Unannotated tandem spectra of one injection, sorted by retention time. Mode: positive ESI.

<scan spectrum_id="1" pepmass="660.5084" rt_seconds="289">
<mz>660.505 643.447 621.307 565.262 509.192 184.073 125.007</mz>
<intensity>57 3 5 2 4 100 5</intensity>
</scan>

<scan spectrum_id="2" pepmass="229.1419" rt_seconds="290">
<mz>229.139 211.124 169.081 129.069 127.953 95.088 81.070 59.064 54.958</mz>
<intensity>100 6 21 9 9 4 4 22 3</intensity>
</scan>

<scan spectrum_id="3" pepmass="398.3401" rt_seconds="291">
<mz>398.340 381.378 381.358 381.338 381.234 363.234 349.318 295.935 216.953 150.024 123.115 81.073 71.087 59.066</mz>
<intensity>100 9 12 10 8 8 6 7 2 4 15 2 2 3</intensity>
</scan>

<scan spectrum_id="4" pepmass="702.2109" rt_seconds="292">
<mz>702.214 667.180 445.121 429.088 371.102 359.035 355.069 341.018 315.094 299.064 297.084 281.051 266.999 223.065</mz>
<intensity>100 11 48 45 71 6 86 28 4 5 12 20 13 18</intensity>
</scan>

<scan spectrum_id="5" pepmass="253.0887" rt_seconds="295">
<mz>253.089 195.036 152.989 134.978 116.969 114.952 92.932 88.939 59.063</mz>
<intensity>11 100 2 9 85 4 1 3 44</intensity>
</scan>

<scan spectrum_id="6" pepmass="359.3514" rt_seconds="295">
<mz>342.096 341.014 299.082 298.970 298.953 259.001 256.964 238.998 217.016 196.947 153.063 136.930 107.069 89.056</mz>
<intensity>100 13 10 12 18 9 9 17 20 10 10 28 10 11</intensity>
</scan>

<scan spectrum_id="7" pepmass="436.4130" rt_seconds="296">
<mz>436.414 419.399 419.391 419.314 417.978 293.182 293.171 275.164 167.034 149.024 127.149 85.103 71.087 57.073</mz>
<intensity>10 3 3 100 4 3 8 27 2 51 13 7 16 4</intensity>
</scan>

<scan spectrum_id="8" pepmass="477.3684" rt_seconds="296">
<mz>477.367 423.184 329.016 59.064</mz>
<intensity>100 1 2 93</intensity>
</scan>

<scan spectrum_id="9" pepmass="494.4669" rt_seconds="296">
<mz>494.473 477.293 459.365 421.241 365.170 364.174 238.990 107.090 59.063</mz>
<intensity>100 13 9 19 15 4 9 4 20</intensity>
</scan>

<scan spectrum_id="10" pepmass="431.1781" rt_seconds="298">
<mz>431.179 416.151 415.147 401.134 386.954 310.999 282.998 264.937 237.082 220.888 195.036 152.990 134.979 116.968</mz>
<intensity>100 3 9 1 1 2 1 1 54 2 36 2 3 11</intensity>
</scan>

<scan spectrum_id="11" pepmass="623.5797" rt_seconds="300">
<mz>623.580 565.326 547.516 517.479 503.465 461.422 429.108 371.057 286.247 217.020 195.037 59.063</mz>
<intensity>100 2 15 4 4 2 1 12 12 2 9 13</intensity>
</scan>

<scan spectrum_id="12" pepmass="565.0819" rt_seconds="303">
<mz>565.076 371.051 369.875 353.052 329.007 310.997 268.948 237.076 195.035 134.984 116.969</mz>
<intensity>7 100 1 3 15 4 6 1 29 2 3</intensity>
</scan>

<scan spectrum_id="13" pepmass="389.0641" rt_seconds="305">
<mz>389.065 371.053 329.006 195.036 152.990 134.979 116.968</mz>
<intensity>6 21 2 100 2 5 31</intensity>
</scan>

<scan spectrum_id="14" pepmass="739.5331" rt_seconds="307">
<mz>739.526 681.509 680.465 630.428 556.489 556.466 545.554 545.503 544.496 531.506 472.418 328.271</mz>
<intensity>60 4 11 2 3 6 2 100 2 3 6 2</intensity>
</scan>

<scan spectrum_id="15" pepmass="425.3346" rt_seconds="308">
<mz>425.339 408.342 364.947 321.040 304.918 278.993 239.141 219.026 195.036 149.025 59.064</mz>
<intensity>100 7 4 4 6 9 14 2 5 1 8</intensity>
</scan>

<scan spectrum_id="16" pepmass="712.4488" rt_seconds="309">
<mz>712.445 652.427 630.449 571.371 571.353 549.320 518.475 517.472 445.388 444.387 379.343 124.122</mz>
<intensity>8 2 15 3 1 5 100 21 6 2 1 1</intensity>
</scan>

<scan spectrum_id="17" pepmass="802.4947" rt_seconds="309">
<mz>784.594 722.542 682.393 630.441 608.462 590.454 184.073</mz>
<intensity>2 4 2 3 100 5 14</intensity>
</scan>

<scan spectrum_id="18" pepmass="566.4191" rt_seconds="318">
<mz>566.416 548.405 425.398 394.420 394.404 372.057 371.053 351.356 330.011 329.011 196.038 195.036 116.969 62.062</mz>
<intensity>100 18 76 2 2 27 18 2 7 5 7 12 3 2</intensity>
</scan>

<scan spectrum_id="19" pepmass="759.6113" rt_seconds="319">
<mz>759.620 701.557 683.550 574.494 532.487 531.478 519.483 371.054 308.289 306.281 184.074</mz>
<intensity>6 100 1 5 2 2 13 5 2 2 32</intensity>
</scan>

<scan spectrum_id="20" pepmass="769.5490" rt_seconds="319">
<mz>769.545 724.535 723.546 643.470 628.459 575.516 575.497 533.494 532.516 532.485 531.484 519.490 237.085 217.015</mz>
<intensity>96 8 23 20 7 7 8 100 7 16 11 13 13 4</intensity>
</scan>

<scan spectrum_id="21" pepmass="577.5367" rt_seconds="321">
<mz>519.484 446.401 383.347 380.353 195.036 123.118 59.064</mz>
<intensity>100 9 3 3 5 5 2</intensity>
</scan>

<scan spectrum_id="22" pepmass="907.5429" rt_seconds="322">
<mz>847.492 847.456 820.494 760.431 725.527 722.516 713.515 700.533 531.479 519.487 389.063 371.052 207.997 195.037</mz>
<intensity>1 3 3 3 1 6 36 2 1 100 9 6 3 6</intensity>
</scan>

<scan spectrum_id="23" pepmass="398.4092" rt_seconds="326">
<mz>398.409 381.389 381.371 340.359 251.096 216.963 59.086 59.063</mz>
<intensity>25 2 5 38 3 5 5 100</intensity>
</scan>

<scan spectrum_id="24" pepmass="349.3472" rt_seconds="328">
<mz>349.344 331.331 307.982 271.942 116.965 83.088</mz>
<intensity>100 21 30 10 9 3</intensity>
</scan>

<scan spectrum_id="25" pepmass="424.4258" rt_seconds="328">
<mz>424.423 407.392 407.353 407.294 406.429 364.258 355.254 239.150 133.086 89.060 59.063</mz>
<intensity>37 2 6 3 1 5 3 14 5 3 100</intensity>
</scan>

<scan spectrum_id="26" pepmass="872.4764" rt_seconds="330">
<mz>872.478 828.547 812.523 812.493 786.489 785.440 687.625 573.475 521.193 503.188 457.207 367.201 367.185</mz>
<intensity>100 7 9 13 2 68 2 4 3 47 8 10 3</intensity>
</scan>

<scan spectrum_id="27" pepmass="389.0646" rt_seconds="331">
<mz>389.064 371.057 329.003 195.036 152.991 134.980 116.968 114.953</mz>
<intensity>7 16 2 100 2 4 32 1</intensity>
</scan>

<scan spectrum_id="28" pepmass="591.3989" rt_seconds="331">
<mz>591.404 533.346 427.036 59.063</mz>
<intensity>37 100 14 9</intensity>
</scan>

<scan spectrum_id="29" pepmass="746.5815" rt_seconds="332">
<mz>746.579 631.546 620.479 584.566 567.485 549.497 475.325 339.288 326.318 324.284 313.273 311.259 184.074</mz>
<intensity>100 17 7 4 7 34 5 9 3 5 20 13 35</intensity>
</scan>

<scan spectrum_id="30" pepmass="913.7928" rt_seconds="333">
<mz>913.788 855.561 855.541 853.456 828.530 828.502 728.552 727.564 726.549 719.562 636.556 531.483 184.074 59.063</mz>
<intensity>100 15 4 15 3 5 51 15 5 95 4 11 13 7</intensity>
</scan>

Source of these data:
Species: Mus musculus
Sample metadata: material: Sciatic Nerve; genotype: db/db diabetic; health: diabetic; method: positive ion mode
Study: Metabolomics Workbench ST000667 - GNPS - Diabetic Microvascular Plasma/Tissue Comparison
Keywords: Metabolomics Workbench, ST000667, MS analysis
Repository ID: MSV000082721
